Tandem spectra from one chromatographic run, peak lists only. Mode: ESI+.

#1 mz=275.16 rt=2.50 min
84.0812:9 109.0763:2 110.0966:5 138.0912:2 176.1434:1 204.1131:5 218.1651:11 219.1686:2 229.1333:1 241.1211:2 246.1600:100 247.1631:23 256.1443:4 257.1486:1 259.1311:3 275.1579:18

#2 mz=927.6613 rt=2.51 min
927.6608:100

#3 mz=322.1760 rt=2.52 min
84.0813:11 138.0915:7 152.1183:6 178.0976:24 180.1132:94 196.1074:7 206.0924:6 248.1395:18 256.1073:8 258.1596:13 260.1757:10 262.1548:42 266.0916:7 276.1706:59 290.1499:100 291.1529:6 304.1654:20 305.1283:25

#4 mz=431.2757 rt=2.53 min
84.0809:3 114.0914:3 126.1022:3 136.1115:1 166.0971:3 180.1491:9 182.1171:2 206.1282:43 207.1316:2 208.1438:100 209.1473:6 224.1386:22 225.1421:2 232.1433:1 329.2076:5 395.2539:1 413.2672:2 431.2756:12

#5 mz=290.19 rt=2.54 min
84.0811:13 109.0760:4 110.0965:4 138.0913:2 152.0820:2 154.0864:2 176.1433:1 180.1129:1 190.1335:10 204.1128:2 218.1654:5 220.1078:9 244.1440:13 246.1597:100 247.1630:7 258.1597:2 262.1539:3 272.1386:3

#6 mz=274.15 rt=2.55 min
67.0547:2 84.0812:11 109.0761:3 110.0600:1 110.0968:4 126.1025:2 135.0916:2 138.0911:2 204.1128:6 218.1649:9 241.1210:2 246.1599:100 247.1633:6 252.1239:1 256.1447:3 259.1318:2

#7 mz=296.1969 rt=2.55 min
55.0549:3 69.0704:4 83.0860:48 84.0812:15 84.0893:2 109.0762:9 110.0602:1 111.0806:17 126.1026:16 127.0864:1 143.1066:100 144.1100:3 156.1017:3 171.1014:9 236.1757:6 264.1703:45 265.1726:3 296.1969:37

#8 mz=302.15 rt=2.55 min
84.0812:15 109.0763:11 110.0603:3 114.0915:15 126.1027:6 148.0752:3 151.0753:4 152.0817:3 166.0861:62 204.1130:3 205.1210:9 218.1404:5 232.1077:4 232.1332:3 246.1601:5 260.1266:5 274.1547:12 302.1496:100

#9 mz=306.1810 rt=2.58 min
84.0811:13 109.0761:3 110.0962:3 138.0910:17 190.0967:4 198.1119:3 204.1127:20 205.1205:35 206.1266:4 208.1075:6 218.1651:5 246.1595:49 247.1631:3 262.1546:5 274.1543:100 275.1575:7 278.1855:6 306.1802:50

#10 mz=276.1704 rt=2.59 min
64.0329:1 64.0367:2 84.0813:5 109.0764:1 111.0557:2 126.1027:10 152.0821:2 167.1179:2 192.1131:14 206.1286:1 210.0878:1 220.1081:13 231.1490:1 247.1630:2 248.1757:8 258.1597:4 276.1706:100

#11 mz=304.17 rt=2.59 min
84.0813:2 126.1027:2 170.0924:1 192.1129:3 204.1131:1 232.1078:1 242.1648:1 244.1446:3 247.1315:11 248.1030:23 260.1757:100 261.1789:7 304.1655:87

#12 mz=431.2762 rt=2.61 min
84.0811:3 126.1027:1 166.0970:2 180.1490:9 206.1284:38 207.1320:3 208.1440:100 209.1474:6 224.1388:17 225.1421:1

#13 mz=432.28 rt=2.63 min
84.0811:3 96.0810:2 109.0760:1 114.0915:10 126.1025:4 144.1129:2 166.0972:2 180.1493:10 181.1530:1 206.1286:39 207.1321:7 208.1442:100 209.1475:18 224.1390:16 225.1423:3 228.1597:1

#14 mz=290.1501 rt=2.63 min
67.0548:5 84.0811:23 109.0762:12 126.1026:8 135.0553:6 152.0815:9 178.0973:82 179.1047:10 190.1095:6 204.1127:8 220.1078:8 230.1276:5 232.1078:6 244.1439:9 246.1598:51 262.1547:10 272.1395:7 290.1495:100

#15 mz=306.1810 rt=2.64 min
84.0812:4 138.0912:2 198.1121:1 204.1131:22 205.1204:7 208.1080:3 208.1449:2 218.1651:1 245.1470:2 246.1602:17 274.1548:100 275.1581:7 288.1704:2 306.1809:25

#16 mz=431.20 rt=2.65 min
84.0813:4 110.0602:1 114.0911:2 126.1026:3 164.1188:1 166.0973:2 177.0899:2 178.0974:28 179.1005:1 180.0765:1 180.1494:9 206.1287:40 207.1326:2 208.1443:100 209.1475:5 220.1080:16 224.1392:17 399.1769:5

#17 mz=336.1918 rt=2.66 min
84.0811:10 114.0914:5 126.1025:7 164.0817:5 182.0810:5 182.1175:4 200.1279:4 206.1282:4 234.1235:16 244.1441:100 245.1474:6 258.1601:10 272.1390:35 276.1702:39 304.1650:24 308.1971:5 318.1806:26 336.1913:52

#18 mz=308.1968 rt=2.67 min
84.0811:10 109.0763:2 126.1024:1 140.1066:3 166.0972:5 172.1332:2 204.1131:2 210.1235:3 248.1755:8 258.1609:2 276.1703:100 277.1736:7 280.2016:14 290.1862:1 308.1965:82

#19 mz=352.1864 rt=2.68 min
84.0812:14 85.0654:5 109.0762:10 114.0913:7 126.1027:17 190.0973:13 192.0766:13 204.1130:7 206.0919:10 207.1000:22 218.0934:7 218.1285:16 222.1235:100 246.1232:16 260.1395:5 278.1494:10 288.1349:7 320.1602:39

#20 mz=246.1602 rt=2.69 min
84.0812:38 99.0806:2 108.0808:2 109.0762:9 110.0602:3 110.0966:25 123.0806:2 135.0916:4 138.0912:6 163.0861:5 176.1434:7 180.1128:4 201.1389:3 204.1131:9 214.1340:3 218.1650:21 229.1340:3 246.1599:100

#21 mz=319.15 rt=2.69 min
84.0802:5 220.1075:2 230.1286:2 232.1071:2 258.1234:9 259.1277:3 260.1026:22 261.1096:23 262.1134:5 272.1388:4 273.1417:1 274.1546:2 275.1260:55 276.1331:100 277.1369:28 278.1397:1 300.1335:2 319.1476:5

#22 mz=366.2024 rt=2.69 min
83.0859:15 84.0811:10 111.0806:5 114.0914:4 126.1025:26 143.1064:13 152.0817:18 164.0816:6 192.0763:17 204.1122:5 206.1283:5 210.0870:100 211.0903:5 224.1031:8 224.1382:5 306.1803:11 334.1755:52 366.2034:12

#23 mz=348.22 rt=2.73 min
64.0379:4 84.0809:51 85.0842:4 126.1021:4 193.1439:7 205.1072:15 219.1232:51 220.1161:14 220.1342:59 221.1376:10 231.1229:6 246.1342:9 259.1180:4 302.1962:81 303.2029:100 304.2068:28 329.2069:4 348.2222:7

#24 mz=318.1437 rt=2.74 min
65.0266:3 84.0806:9 109.0750:2 126.1014:7 166.0956:15 206.1267:6 220.1062:3 230.1270:2 258.1212:9 260.1003:21 261.1080:20 272.1365:8 274.1523:3 275.1236:64 276.1313:100 277.1346:7 300.1307:3 318.1413:17

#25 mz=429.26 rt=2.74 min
84.0804:11 114.0904:20 126.1013:16 192.1475:17 193.1512:15 206.1266:47 208.1424:6 220.1419:11 221.1454:15 224.1368:13 246.1579:6 258.1572:6 327.1904:6 345.1999:100 346.2054:8 387.2350:13 411.2472:9 429.2556:44

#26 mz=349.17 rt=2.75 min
63.9628:6 84.0804:9 114.0904:5 126.1013:6 204.1115:3 208.1422:6 215.1272:4 220.1283:5 221.1327:3 231.1216:100 232.1246:4 241.1055:3 259.1162:67 260.1177:4 290.1832:14 303.1977:7 304.2048:8 349.1734:57

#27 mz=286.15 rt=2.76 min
67.0542:2 69.0335:1 84.0806:5 109.0752:2 110.0593:1 126.1019:3 158.0916:1 220.1062:1 226.1322:3 230.1295:4 230.1632:40 231.1663:3 244.1416:1 258.1216:18 258.1576:6 268.1424:1 271.1296:1 286.1526:100

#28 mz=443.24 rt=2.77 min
84.0808:9 99.0802:10 114.0910:10 126.1020:31 152.0809:15 158.1280:10 184.1069:19 204.1120:13 206.1277:61 242.1640:23 258.1585:11 268.1429:39 280.1640:19 286.1532:9 355.1858:16 387.2127:9 411.2483:100 412.2509:15

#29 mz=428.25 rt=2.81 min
84.0811:4 109.0761:5 114.0914:4 126.1024:24 152.0815:1 204.1128:100 205.1162:23 206.1284:36 207.1317:8 220.1441:4 226.1544:2 274.1545:12 275.1577:4 304.1647:3 345.2035:3 409.2342:2 410.2382:2 428.2483:2

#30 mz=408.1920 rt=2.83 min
84.0812:3 114.0914:4 126.1027:4 202.0607:5 204.1127:10 206.1287:4 206.1533:3 256.1076:4 282.1235:3 284.1028:12 305.1267:2 306.1595:3 320.1753:2 322.1547:12 348.1685:2 350.1489:4 391.1637:3 408.1911:100

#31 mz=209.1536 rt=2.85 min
69.0340:9 81.0339:10 84.0811:6 95.0493:6 95.0857:7 107.0857:10 109.0649:8 121.1011:12 123.0804:8 123.1169:6 149.0959:9 149.1322:8 151.1115:6 165.1271:100 166.1307:7 180.1491:7 203.9383:5 209.1531:19

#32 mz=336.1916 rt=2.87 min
84.0801:8 99.0806:10 114.0913:7 126.1025:6 166.0973:4 178.0971:9 192.1128:5 206.1282:3 220.1076:6 244.1439:6 258.1596:16 276.1700:64 277.1733:4 286.1543:7 304.1647:7 308.1960:3 318.1804:15 336.1917:100

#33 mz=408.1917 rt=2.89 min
84.0811:6 114.0914:10 126.1025:18 202.0609:6 204.1128:5 206.1284:3 256.1076:4 258.1596:8 282.1232:4 284.1029:13 284.1389:41 306.1582:2 322.1545:11 326.1605:4 348.1692:4 350.1486:5 366.2282:3 408.1911:100

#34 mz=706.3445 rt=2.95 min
93.0338:3 121.0649:4 125.0598:2 126.1025:2 149.0596:14 151.0749:2 153.0910:3 167.0702:100 168.0741:3 177.0546:12 178.0621:3 179.0704:2 181.0858:24 192.0779:3 193.0860:13 209.0809:14 211.0963:29 560.2020:2

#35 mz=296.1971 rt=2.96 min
67.0547:2 71.0497:3 84.0812:6 85.0650:1 110.0602:1 126.1026:9 142.0975:3 152.0818:4 170.0955:1 176.1179:2 180.1495:2 206.1284:1 208.1443:14 212.1171:1 226.1548:100 227.1584:5 240.1495:2 296.1968:11

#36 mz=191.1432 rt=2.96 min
67.0548:15 71.0497:25 93.0702:13 95.0858:13 105.0701:21 107.0857:61 109.0650:12 109.1013:70 121.1012:49 123.0804:19 131.0855:40 133.1011:35 135.0803:43 147.1166:24 149.0959:13 149.1323:19 173.1323:56 191.1428:100

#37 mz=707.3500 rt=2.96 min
93.0338:3 121.0649:4 126.1026:2 149.0596:13 151.0753:2 153.0910:3 167.0701:100 168.0734:12 177.0545:12 178.0617:4 181.0857:25 182.0892:3 191.0698:2 192.0779:2 193.0858:12 209.0807:15 211.0963:25 212.0999:4

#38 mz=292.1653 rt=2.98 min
64.0389:4 67.0547:3 71.0495:7 84.0811:17 109.0762:5 111.0806:3 126.1024:8 152.0815:7 164.0813:3 180.1128:11 204.1127:7 206.1288:4 222.1233:100 223.1262:6 246.1593:4 274.1545:5 274.1904:4 292.1647:16

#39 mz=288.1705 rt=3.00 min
67.0546:2 84.0811:7 94.0654:7 109.0763:3 126.1026:2 187.1234:2 195.0914:52 196.0948:4 204.1128:2 205.0967:2 205.1199:1 215.1175:12 222.1227:2 230.1283:4 231.1359:5 270.1587:4 271.1433:4 288.1726:100

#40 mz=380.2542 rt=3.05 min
83.0858:5 84.0811:8 126.1024:12 142.0973:10 157.1218:4 180.1130:5 192.0763:3 208.1435:4 210.0868:28 224.1385:5 226.1545:100 227.1576:6 278.1855:4 334.1753:9 348.1544:6 348.1920:4 362.2427:6 380.2540:36

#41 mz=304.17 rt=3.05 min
84.0795:10 109.0745:8 110.0586:4 126.1024:5 152.0688:6 152.0806:3 154.0859:5 161.0706:3 182.0806:12 199.1228:6 204.1131:6 218.0924:3 227.1184:5 234.1231:15 244.1439:100 245.1473:7 272.1387:24 304.1660:23

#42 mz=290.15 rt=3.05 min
84.0810:20 109.0760:3 126.1026:5 136.0753:3 152.0808:3 178.0971:4 179.0811:13 201.1383:5 218.1647:13 230.1277:5 244.1439:38 246.1596:100 247.1627:7 261.1796:3 262.1545:5 272.1389:12 272.1749:12 290.1492:52

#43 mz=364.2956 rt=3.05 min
60.0562:100 69.0703:9 72.0561:15 81.0702:35 84.0811:23 93.0701:47 107.0856:28 126.1024:30 135.1166:38 152.0815:9 194.1648:73 206.1278:10 210.0873:9 212.1755:14 244.1436:11 328.2743:17 346.2846:25 364.2946:24

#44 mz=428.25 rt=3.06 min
84.0810:4 126.1025:6 163.0736:4 178.0972:18 204.1128:9 206.1285:23 208.1440:7 220.1081:6 220.1440:100 221.1474:24 224.1390:5 246.1594:4 258.1597:19 286.1545:13 327.1923:3 345.2029:40 411.2507:6 428.2502:4

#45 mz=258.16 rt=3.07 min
65.0392:1 67.0548:9 84.0811:3 85.0651:2 109.0762:2 110.0604:1 168.0652:1 192.1127:3 224.0927:1 225.1000:2 226.1144:1 227.1195:1 228.1125:1 230.1650:13 241.1349:2 243.1363:37 244.1425:3 258.1597:100

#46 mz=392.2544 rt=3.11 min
57.0705:4 60.0562:100 72.0561:5 75.0445:7 84.0810:12 93.0701:39 111.0808:6 114.0914:9 121.1011:25 126.1024:12 149.0231:33 152.0816:5 174.1023:5 194.1649:8 226.1546:59 232.1439:8 374.2434:32 392.2546:37

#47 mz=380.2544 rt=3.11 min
64.0024:3 69.0703:2 84.0811:6 114.0911:1 126.1025:10 142.0972:9 152.0815:2 206.1279:2 208.1434:2 210.0870:4 224.1395:3 226.1546:100 227.1580:4 278.1855:3 296.1957:2 334.1758:4 362.2428:5 380.2536:33

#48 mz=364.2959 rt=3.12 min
60.0562:100 69.0704:6 72.0561:10 79.0546:7 81.0703:17 84.0811:10 93.0702:53 95.0858:9 97.0651:5 107.0857:40 109.1013:11 126.1024:8 135.1166:25 194.1649:42 212.1755:20 282.1721:4 346.2843:10 364.2950:17

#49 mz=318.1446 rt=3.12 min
84.0812:14 109.0761:3 126.1025:14 149.0963:3 152.0815:5 166.0974:18 186.1028:3 204.1133:4 206.1283:10 216.1137:3 230.1280:5 242.1285:3 244.1078:4 258.1234:90 259.1267:6 272.1398:4 286.1185:15 318.1447:100

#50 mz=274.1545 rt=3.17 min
84.0811:10 109.0761:3 110.0601:1 122.0964:4 126.1025:3 138.0913:3 164.0816:2 165.1020:8 190.0971:2 204.0800:10 204.1117:3 205.1207:14 208.1078:2 210.0871:1 246.1597:25 247.1629:2 259.1310:2 274.1547:100

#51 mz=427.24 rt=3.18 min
84.0812:3 126.1026:5 152.0817:3 164.0818:5 166.0963:1 204.1129:5 206.1288:3 208.1444:1 220.1441:4 246.1601:3 247.1631:3 264.1703:5 274.1548:50 275.1579:100 276.1606:17 319.1764:2 344.1709:3 427.2450:10

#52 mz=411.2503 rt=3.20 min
84.0811:4 126.1025:21 127.1062:2 168.1017:3 192.1128:7 196.0964:7 197.1002:1 204.1129:2 205.1206:5 206.1284:13 207.1355:6 208.1440:11 209.1475:2 286.1544:100 287.1576:32 288.1605:1 411.2502:3

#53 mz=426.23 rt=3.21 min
84.0811:2 109.0762:1 126.1026:4 152.0817:2 164.0816:3 204.1128:4 205.1208:1 206.1285:2 208.1439:1 220.1088:1 220.1437:2 242.1287:1 246.1599:5 264.1703:2 274.1546:100 275.1577:32 276.1703:25 395.2563:1

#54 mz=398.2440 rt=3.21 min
67.0547:1 84.0812:2 98.0967:1 114.0918:1 126.1023:2 152.0818:1 178.1341:1 192.1132:1 204.1136:1 206.1298:1 227.1412:1 313.1156:1 314.1864:4 363.2068:1 380.2335:20 381.2169:3 382.2177:1 398.2440:100

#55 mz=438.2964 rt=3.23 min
83.0496:2 84.0813:7 99.0808:2 109.0763:2 114.0919:3 126.1026:9 142.0976:5 152.0817:3 178.0976:3 204.1126:4 206.1287:4 208.1444:5 226.1548:47 227.1580:3 336.2285:7 354.2397:1 420.2836:5 438.2963:100

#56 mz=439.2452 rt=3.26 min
271.1547:11 299.1497:4 331.1759:100 332.1789:9 439.2447:24

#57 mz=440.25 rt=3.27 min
271.1547:16 272.1577:4 299.1495:4 300.1523:2 331.1758:100 332.1788:39 333.1806:2 440.2474:11

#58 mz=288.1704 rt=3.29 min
67.0544:1 84.0811:2 109.0762:1 110.0600:1 126.1027:1 180.1129:1 204.1132:1 218.0923:64 219.0955:3 222.0872:1 222.1235:7 243.1492:1 244.1408:1 259.1636:1 260.1755:5 270.1601:4 272.1346:2 288.1703:100

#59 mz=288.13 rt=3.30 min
67.0547:3 84.0812:5 109.0760:3 126.1022:2 190.1335:2 204.1127:2 218.0919:100 219.0953:4 222.1232:9 242.1649:2 243.1481:2 244.1398:2 259.1620:3 260.1752:10 270.1595:6 272.1335:3 288.1337:66

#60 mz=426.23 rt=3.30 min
84.0809:2 126.1024:4 152.0814:2 164.0814:3 180.1128:3 192.1124:3 204.1126:6 206.1282:30 207.1316:7 208.1077:2 218.1282:4 220.1075:52 221.1107:10 242.1280:4 246.1224:2 274.1542:4 276.1699:100 426.2322:2

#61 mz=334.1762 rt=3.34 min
58.0658:5 60.0562:6 84.0811:8 85.0652:10 93.0702:3 97.0650:3 107.0859:6 111.0804:3 121.1012:5 126.1026:70 133.1010:4 135.0803:6 144.1131:25 173.1323:6 191.1426:5 274.1548:29 302.1499:10 334.1759:100

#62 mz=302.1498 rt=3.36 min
67.0547:2 84.0812:2 126.1030:2 176.0816:3 194.0919:4 208.1077:4 216.1124:2 231.1347:2 232.1444:2 236.1026:3 242.1288:2 245.1155:22 246.1193:2 257.1280:2 260.1389:12 274.1544:17 284.1753:2 302.1495:100

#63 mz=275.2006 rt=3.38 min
55.0549:26 67.0548:36 69.0704:23 79.0546:24 81.0703:53 91.0545:45 93.0702:38 95.0858:37 105.0700:83 107.0856:41 119.0856:73 131.0853:26 133.1011:100 145.1010:32 147.1166:73 159.1165:28 246.1593:24 275.2002:94

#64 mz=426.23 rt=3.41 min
84.0811:3 109.0762:4 126.1027:2 152.0817:5 178.0974:4 192.1129:3 206.1287:59 207.1322:13 220.1080:100 221.1112:24 230.1289:2 274.1548:2 276.1704:95 282.1262:2 377.1716:4 378.1757:2 407.2188:21 408.2220:16

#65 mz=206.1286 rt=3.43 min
64.0751:3 67.0548:7 82.0655:3 84.0812:12 95.0606:3 109.0762:7 110.0602:4 140.0817:7 145.1011:4 147.0801:2 161.1071:10 178.1335:4 189.1022:6 190.0968:3 192.1129:5 192.1314:3 204.1131:3 206.1286:100

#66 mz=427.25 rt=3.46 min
64.0331:3 126.1025:3 152.0815:4 164.0815:37 166.0971:3 178.0857:4 180.1127:5 206.1285:5 208.1441:5 220.1076:7 221.1106:3 244.1435:3 246.1590:4 248.1386:4 264.1700:100 265.1733:7 276.1700:33 344.1707:3

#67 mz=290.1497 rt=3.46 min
67.0548:6 84.0812:14 93.0701:5 110.0603:15 161.1072:6 178.0970:15 180.1127:11 188.0815:18 203.1048:36 216.1490:12 220.1078:14 244.1440:31 246.1597:100 247.1637:8 257.1154:7 262.1542:18 272.1395:24 290.1499:58

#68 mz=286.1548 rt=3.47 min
64.0361:3 64.0399:3 67.0545:3 84.0811:7 126.1028:4 213.1015:3 220.1075:9 230.1283:3 230.1647:14 243.1358:5 244.1416:2 253.1033:3 258.1594:9 268.1441:5 269.1267:6 271.0842:5 271.1304:3 286.1541:100

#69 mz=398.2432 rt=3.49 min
67.0547:2 84.0809:2 126.1023:3 152.0813:2 206.1287:2 214.1332:1 242.1285:1 272.1754:2 286.1909:2 314.1853:6 352.2377:14 362.2211:1 363.2054:3 370.2480:18 371.2524:2 380.2325:47 381.2376:5 398.2430:100

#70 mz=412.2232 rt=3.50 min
63.9279:3 84.0811:5 126.1025:12 190.1335:7 204.1129:7 206.1286:20 207.1320:4 208.1445:4 226.1328:4 270.1230:3 288.1698:6 310.1544:5 328.1654:9 348.2060:4 376.2019:4 394.2119:60 395.2135:6 412.2207:100

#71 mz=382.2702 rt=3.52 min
64.0752:3 81.0705:1 84.0811:3 85.0652:19 121.1011:1 126.1026:3 139.1114:4 142.0973:7 152.0813:1 180.1490:2 182.1287:1 208.1441:8 226.1547:100 227.1580:5 241.1797:2 280.2024:1 364.2591:4 382.2696:27

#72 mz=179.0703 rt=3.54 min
105.0701:6 109.0651:1 133.0647:42 134.0681:2 151.0752:7 161.0595:100 162.0629:5 179.0701:28

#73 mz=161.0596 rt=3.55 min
55.0185:3 79.0547:4 81.0703:1 91.0546:2 103.0545:3 104.0623:5 105.0701:75 106.0733:3 115.0543:6 119.0857:4 119.9572:3 131.0491:2 132.0571:3 133.0647:100 133.1007:3 134.0679:4 143.0599:3 161.0595:36

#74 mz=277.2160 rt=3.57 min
55.0549:30 67.0548:61 69.0704:39 71.0860:30 79.0546:53 81.0703:75 83.0859:30 93.0701:100 95.0857:57 105.0702:29 107.0856:68 109.1012:28 111.0804:30 119.0855:34 121.1011:47 135.1167:48 149.1320:31 277.2155:56

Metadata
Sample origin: Euphorbiaceae
MS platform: Q-Exactive Plus
Preparation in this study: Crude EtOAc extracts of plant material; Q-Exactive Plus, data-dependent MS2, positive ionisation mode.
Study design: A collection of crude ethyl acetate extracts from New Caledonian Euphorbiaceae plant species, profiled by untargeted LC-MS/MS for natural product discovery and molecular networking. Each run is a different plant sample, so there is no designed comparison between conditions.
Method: Q-Exactive Plus, ddMS2, positive mode
Setting: New Caledonia
Material: plant crude extract
Extract: ethyl acetate
Project: New Caledonian Euphorbiaceae part1
